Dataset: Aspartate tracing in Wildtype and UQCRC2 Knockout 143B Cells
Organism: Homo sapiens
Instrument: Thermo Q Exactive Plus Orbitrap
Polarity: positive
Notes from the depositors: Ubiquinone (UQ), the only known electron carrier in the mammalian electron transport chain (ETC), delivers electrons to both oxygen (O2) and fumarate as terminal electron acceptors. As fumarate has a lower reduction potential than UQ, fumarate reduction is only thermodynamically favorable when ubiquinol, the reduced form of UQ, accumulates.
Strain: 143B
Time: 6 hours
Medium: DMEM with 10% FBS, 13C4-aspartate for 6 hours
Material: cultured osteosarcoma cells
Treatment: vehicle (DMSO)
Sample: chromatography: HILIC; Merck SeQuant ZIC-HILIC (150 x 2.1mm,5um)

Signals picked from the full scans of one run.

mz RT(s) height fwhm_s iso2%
83.061 150 4.0e6 9 -
88.076 154 7.5e6 39 -
123.055 154 2.1e6 22 -
130.159 159 2.6e6 10 -
79.022 163 3.4e6 4 -
206.139 164 5.1e5 22 -
298.096 167 1.1e6 22 7
80.021 167 9.2e5 4 -
79.022 169 2.7e8 6 6
215.154 169 5.9e6 6 -
155.154 169 4.0e6 6 -
130.159 169 2.6e6 14 -
86.097 169 1.8e6 6 -
113.107 169 1.2e6 39 -
243.185 169 1.1e6 13 -
279.093 169 7.4e5 7 -
183.185 169 7.3e5 19 -
157.079 169 5.8e5 6 -
229.170 169 4.6e5 6 -
185.111 169 4.4e5 13 -
202.180 170 5.3e6 22 -
79.022 173 4.0e8 4 -
123.055 175 2.8e6 12 -
81.026 176 1.4e6 9 -
79.044 176 8.1e5 9 -
79.019 177 4.3e6 13 -
79.028 177 1.1e6 19 -
79.027 177 8.8e5 22 -
79.022 180 8.0e8 13 6
80.021 180 7.3e6 14 -
123.055 182 3.4e6 11 -
151.096 182 4.4e5 6 -
157.035 183 2.4e6 14 -
79.026 183 1.5e6 10 -
78.999 183 1.3e6 14 -
78.998 185 1.1e6 29 -
120.048 185 9.2e5 22 -
74.097 186 8.0e6 52 -
155.154 186 3.9e6 6 -
215.154 186 3.4e6 6 -
104.107 186 3.2e6 6 -
130.159 186 3.0e6 22 -
157.079 186 1.5e6 11 -
86.097 186 1.4e6 6 -
167.093 186 1.3e6 17 -
118.086 186 1.2e6 29 -
185.110 186 4.5e5 13 -
79.022 188 6.3e8 14 -
80.021 188 5.0e6 14 -
79.029 190 9.6e5 11 -
156.157 193 4.4e5 20 -
81.017 196 2.7e7 17 -
171.149 196 7.8e6 88 -
118.086 196 1.2e6 9 -
183.185 200 7.1e5 14 -
80.021 202 2.0e6 7 -
80.025 203 6.2e6 17 -
123.055 203 2.4e6 7 -
279.093 203 5.4e5 22 -
130.159 206 2.3e6 10 -
215.154 208 3.8e6 13 -
80.021 208 1.6e6 9 -
243.185 208 7.8e5 7 -
185.111 208 4.3e5 13 -
88.076 209 7.8e6 26 -
171.149 209 7.6e6 6 -
123.055 209 2.3e6 6 -
170.081 211 2.5e6 6 -
80.021 211 1.6e6 32 -
171.149 213 7.9e6 20 -
123.055 213 2.4e6 10 -
130.159 213 2.3e6 14 -
113.107 213 1.1e6 25 -
86.097 215 1.2e6 20 -
79.022 216 1.6e8 12 -
152.070 216 2.5e6 7 -
74.097 218 6.8e6 42 -
81.017 219 7.5e6 23 -
80.025 221 3.0e6 6 -
104.107 222 1.2e6 13 -
216.157 222 7.6e5 6 -
229.170 222 5.1e5 6 -
185.111 222 4.3e5 6 -
170.081 224 1.8e7 17 1
88.076 224 8.0e6 22 -
152.070 224 4.2e6 13 -
134.060 224 1.1e6 16 -
114.091 226 7.4e5 13 -
79.022 228 1.2e8 23 -
232.154 228 4.0e6 27 1
113.108 228 1.1e6 4 -
118.086 229 1.1e6 9 -
150.112 229 6.4e5 23 -
215.154 231 5.8e6 9 -
155.154 231 5.3e6 9 -
130.159 231 2.1e6 7 -
243.185 231 1.3e6 7 -
183.185 231 1.1e6 6 -
279.093 231 7.5e5 14 -
139.123 231 5.6e5 9 -
157.079 231 5.0e5 6 -
271.074 234 1.0e6 23 5
88.076 235 7.4e6 7 -
130.159 235 2.3e6 42 -
113.107 239 1.1e6 17 -
123.055 241 2.3e6 19 -
114.091 242 7.4e5 22 -
88.076 245 7.3e6 9 -
79.022 248 7.3e7 13 -
81.017 248 3.9e6 6 -
222.116 251 4.6e5 20 -
171.149 252 8.1e6 26 -
81.017 252 3.7e6 32 -
118.086 252 1.1e6 22 -
113.107 254 1.1e6 12 -
79.022 257 6.4e7 14 -
100.112 257 1.6e6 62 -
114.091 261 6.7e5 25 -
88.076 267 7.7e6 7 -
136.062 267 5.1e5 22 -
220.109 268 6.1e5 29 -
202.107 270 5.4e6 26 -
184.097 270 2.5e6 26 -
220.118 271 9.4e7 29 1
242.099 271 7.1e6 26 1
74.097 271 6.6e6 13 -
100.112 271 1.6e6 7 -
114.066 273 6.6e6 7 -
86.097 273 1.5e6 6 -
74.097 274 6.9e6 7 -
218.139 274 1.8e6 23 16
90.055 274 9.2e5 29 -
220.126 274 4.6e5 17 -
171.149 276 8.0e6 22 -
88.076 277 7.6e6 12 -
118.065 277 5.9e5 12 -
215.154 278 5.2e6 10 -
155.154 278 3.8e6 10 -
130.159 278 2.1e6 13 -
121.084 278 1.4e6 7 -
243.185 278 1.1e6 10 -
279.093 278 9.5e5 9 -
183.185 278 8.2e5 10 -
185.111 278 6.2e5 9 -
133.076 278 4.6e5 9 -
229.169 278 4.4e5 10 -
114.066 281 1.1e7 14 -
74.097 281 6.6e6 13 -
157.079 281 9.5e5 9 -
258.073 281 6.1e5 29 -
103.054 283 1.9e6 9 -
80.025 283 1.1e6 7 -
79.022 288 3.9e7 7 -
103.055 291 4.3e6 12 -
149.060 291 7.7e5 19 -
91.055 291 6.7e5 19 -
120.081 293 5.4e7 17 -
166.086 293 4.5e7 17 -
118.065 293 2.2e6 17 8
131.049 293 6.7e5 16 -
171.149 294 8.0e6 17 -
103.054 294 4.3e6 14 -
123.055 296 2.5e6 52 -
130.159 296 2.2e6 23 -
88.076 297 8.6e6 20 -
114.091 297 7.2e5 10 -
118.086 299 1.4e6 45 -
104.071 299 4.9e5 120 -
79.022 301 3.2e7 6 -
81.017 301 1.8e6 29 -
118.065 301 7.0e5 10 -
88.076 309 7.8e6 6 -
86.097 309 2.3e6 6 -
131.085 309 7.4e5 144 -
171.149 310 7.9e6 17 -
123.055 310 2.7e6 28 -
113.107 310 1.3e6 33 -
74.097 312 6.7e6 6 -
86.097 315 1.0e7 6 -
98.984 315 1.6e6 56 -
112.051 315 4.4e5 17 -
212.095 319 3.1e7 226 -
79.022 319 2.8e7 12 -
114.091 319 6.9e5 14 -
215.154 322 2.2e6 6 -
243.185 322 4.5e5 10 -
86.097 325 1.9e7 22 -
133.105 325 2.8e6 29 -
213.098 325 2.3e6 175 -
88.076 326 7.6e6 9 -
214.091 326 1.4e6 167 -
79.022 332 2.5e7 10 -
204.123 332 1.9e7 16 1
171.149 332 7.8e6 14 -
74.097 332 7.0e6 32 -
114.091 332 6.8e5 25 -
104.071 333 6.1e5 42 -
162.076 333 5.6e5 16 -
100.112 335 1.7e6 39 -
81.017 336 1.2e6 9 -
79.022 338 2.4e7 16 -
171.149 338 7.8e6 14 -
86.097 339 2.6e7 6 -
219.097 341 2.2e6 17 -
132.102 342 4.1e7 36 1
86.097 342 2.9e7 12 -
87.100 342 1.7e6 14 -
81.017 342 1.1e6 49 -
74.097 343 6.7e6 6 -
104.053 343 1.5e6 7 -
241.079 343 5.9e5 17 -
239.106 345 1.4e6 14 6
113.108 345 1.1e6 10 -
118.086 346 3.8e7 16 -
119.090 346 2.3e6 16 -
133.032 348 8.0e6 7 -
215.154 351 1.2e6 6 -
150.058 352 2.1e7 16 5
133.032 352 8.2e6 9 5
104.053 352 2.7e6 10 5
151.062 352 1.1e6 16 6
102.055 352 4.3e5 16 -
79.022 354 2.0e7 6 -
188.070 354 1.1e7 19 -
88.076 354 8.0e6 27 -
205.097 354 5.3e6 19 -
146.060 355 6.6e5 19 -
130.159 358 3.4e6 65 -
206.100 358 7.0e5 17 -
79.022 359 1.9e7 20 -
171.149 359 7.8e6 13 -
123.055 359 2.7e6 30 -
114.091 359 7.3e5 15 -
88.076 361 7.9e6 4 -
189.087 361 1.1e6 16 -
130.050 361 8.9e5 36 -
88.076 362 7.7e6 9 -
74.097 362 7.1e6 9 -
74.097 368 9.9e6 39 -
88.076 368 9.0e6 13 -
118.086 368 4.4e6 17 -
220.118 368 3.0e6 6 -
123.055 368 2.7e6 9 -
100.112 368 2.0e6 44 -
166.086 368 1.3e6 6 -
204.123 368 8.5e5 6 -
120.081 368 6.5e5 6 -
90.092 368 4.6e5 10 -
131.086 371 7.7e5 145 -
114.092 371 7.2e5 9 -
171.149 374 7.7e6 25 -
113.108 374 1.7e6 22 -
215.154 375 1.7e6 9 -
139.050 375 1.3e6 17 -
243.185 375 4.5e5 6 -
104.071 377 6.7e5 28 -
130.159 378 2.5e6 6 -
79.022 380 1.5e7 23 -
113.107 380 3.5e6 6 -
123.055 380 2.7e6 13 -
151.096 383 6.7e5 301 -
88.076 384 8.5e6 16 -
72.081 384 4.7e6 6 -
104.071 384 8.5e5 33 -
132.102 384 8.0e5 10 -
113.107 385 5.8e6 6 -
215.154 385 1.2e6 6 -
72.081 387 7.5e6 9 -
129.102 387 1.6e6 17 -
88.076 388 8.1e6 17 -
113.107 391 6.1e6 9 -
100.112 391 1.8e6 17 -
90.092 391 1.7e6 7 -
118.086 393 2.3e7 12 -
72.081 393 1.5e7 7 -
123.055 393 2.5e6 19 -
119.090 393 1.3e6 16 -
130.159 394 2.2e6 9 -
271.143 394 6.8e5 88 -
90.092 400 2.3e6 9 -
79.022 403 1.2e7 17 -
171.149 404 7.8e6 10 -
117.074 404 1.9e6 7 -
74.097 406 8.6e6 12 -
70.066 406 2.6e6 9 -
130.159 406 2.3e6 12 -
170.092 406 9.8e5 10 -
136.076 407 2.0e6 6 -
215.154 409 1.3e6 9 -
70.066 410 2.9e6 10 5
116.071 412 4.2e7 17 -
119.081 412 8.7e5 17 -
88.076 413 8.6e6 16 -
171.149 413 8.0e6 30 -
91.055 413 1.1e6 9 -
137.079 414 5.7e5 7 -
75.100 414 4.7e5 39 -
88.076 416 8.3e6 10 -
123.055 416 2.6e6 16 -
170.092 416 1.9e6 16 -
234.077 417 2.9e6 185 5
130.159 417 2.4e6 80 -
250.051 417 2.2e6 51 -
104.071 417 6.9e5 6 -
182.081 419 1.7e7 17 1
165.055 419 5.7e6 19 -
123.044 419 3.0e6 16 -
119.049 419 2.1e6 17 -
147.044 419 1.7e6 16 -
118.065 419 7.7e5 14 -
74.097 420 8.6e6 7 -
136.076 420 7.5e6 17 -
91.055 422 1.7e6 14 -
95.049 422 7.2e5 16 -
88.022 422 6.6e5 146 -
132.102 422 5.9e5 81 -
74.097 423 8.9e6 6 -
123.055 423 2.7e6 10 -
128.071 423 6.9e5 16 -
114.092 423 6.4e5 28 -
79.022 425 1.1e7 14 -
215.154 425 2.3e6 6 -
122.081 425 2.1e6 17 -
155.154 425 2.0e6 6 -
157.079 425 8.6e5 6 -
104.071 425 7.6e5 15 -
185.111 425 5.5e5 6 -
243.185 425 5.1e5 6 -
113.107 426 1.6e6 20 -
162.112 429 1.8e7 16 -
416.373 429 5.8e5 80 -
160.133 429 5.4e5 16 -
146.117 430 2.9e6 13 -
114.091 432 6.5e5 12 -
79.022 433 1.0e7 7 -
198.089 433 5.9e5 16 -
175.108 435 4.9e5 16 -
215.154 436 1.5e6 6 -
86.097 436 7.0e5 67 -
157.079 436 4.7e5 7 -
79.022 438 9.7e6 4 -
74.097 438 8.7e6 10 -
118.086 438 1.5e6 26 -
173.092 438 7.1e5 19 -
171.149 439 7.9e6 25 -
123.055 439 2.7e6 13 -
104.071 441 6.0e5 9 -
166.053 442 8.5e5 16 -
79.022 443 9.2e6 17 -
88.076 443 8.6e6 26 -
113.108 443 1.5e6 54 -
119.086 443 4.3e5 47 -
104.071 446 6.1e5 16 -
158.154 449 5.6e5 48 -
100.112 451 1.8e6 88 -
79.022 460 7.7e6 26 -
123.040 461 8.7e5 83 15
114.091 461 7.3e5 20 -
215.154 462 1.7e6 6 -
205.068 462 8.6e5 16 -
243.185 462 4.6e5 9 -
88.076 465 8.7e6 48 -
114.092 467 6.7e5 7 -
171.149 468 7.6e6 23 -
123.055 470 3.2e6 13 -
106.087 471 5.1e5 19 -
102.055 473 1.0e6 4 -
361.087 477 6.1e5 20 -
120.066 478 1.4e7 7 -
155.154 478 5.9e6 6 -
157.079 478 5.7e6 11 -
86.097 478 2.9e6 6 -
296.066 478 1.3e6 19 -
251.123 478 5.2e5 14 -
280.092 480 4.6e6 17 -
469.197 480 1.1e6 14 -
537.195 480 1.0e6 11 -
526.197 480 5.8e5 9 -
258.063 480 5.7e5 19 -
336.087 481 5.5e6 16 4
515.213 481 5.1e6 10 4
362.083 481 2.0e6 20 -
269.094 481 1.3e6 16 -
262.102 481 9.3e5 11 -
258.110 483 5.6e8 16 1
104.107 483 2.0e7 16 -
74.061 483 5.4e6 9 -
98.984 483 1.8e6 39 -
397.646 483 6.4e5 13 -
283.110 483 4.9e5 16 -
184.073 484 5.0e6 16 -
259.107 484 1.9e6 16 -
125.000 484 1.9e6 16 -
132.066 484 1.5e6 6 -
284.106 484 1.3e6 17 -
405.209 484 4.7e5 14 -
120.066 486 2.1e7 11 1
102.055 486 6.2e6 14 -
74.061 486 6.2e6 17 -
156.077 486 1.9e6 7 -
